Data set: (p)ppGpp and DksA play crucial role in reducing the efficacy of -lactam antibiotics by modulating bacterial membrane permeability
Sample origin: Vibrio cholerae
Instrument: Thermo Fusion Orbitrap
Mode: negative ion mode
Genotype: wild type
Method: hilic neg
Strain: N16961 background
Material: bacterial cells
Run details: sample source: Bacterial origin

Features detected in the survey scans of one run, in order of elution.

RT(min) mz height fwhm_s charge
3.83 552.4978 5.5e3 18 -
3.83 118.0409 5.5e3 28 -
3.83 657.4440 5.4e3 18 -
3.83 124.0014 5.4e3 28 -
3.83 689.4963 5.3e3 12 -
3.83 562.4843 5.2e3 12 -
3.83 127.0147 5.1e3 25 -
3.83 263.8895 4.9e3 20 -
3.86 118.9181 3.9e4 140 -
3.86 260.7615 3.8e4 110 -
3.86 316.7230 3.7e4 80 -
3.86 406.6296 3.2e4 27 -
3.86 120.9276 2.8e4 103 -
3.86 216.0514 2.7e4 67 -
3.86 162.8422 2.1e4 21 -
3.86 410.6242 1.7e4 25 -
3.86 297.9074 1.7e4 18 -
3.86 392.6527 1.5e4 21 -
3.86 988.1084 1.3e4 25 -
3.86 486.5542 1.3e4 23 -
3.86 692.3780 1.2e4 73 -
3.86 342.7258 1.1e4 27 -
3.86 374.8019 9.9e3 69 -
3.86 234.0036 9.7e3 20 -
3.86 259.9515 9.2e3 16 -
3.86 382.8865 8.6e3 62 -
3.86 388.6583 8.1e3 21 -
3.86 336.1585 8.0e3 7 -
3.86 433.6487 7.5e3 60 -
3.86 340.7286 7.5e3 48 -
3.86 302.7462 7.1e3 18 -
3.86 970.1379 6.9e3 14 -
3.86 302.0664 6.7e3 11 -
3.86 358.8280 6.2e3 14 -
3.86 670.4143 6.2e3 14 -
3.86 376.7994 6.1e3 53 -
3.86 659.4411 6.0e3 12 -
3.86 598.4775 6.0e3 18 -
3.86 208.0008 5.9e3 12 -
3.86 120.9287 5.6e3 48 -
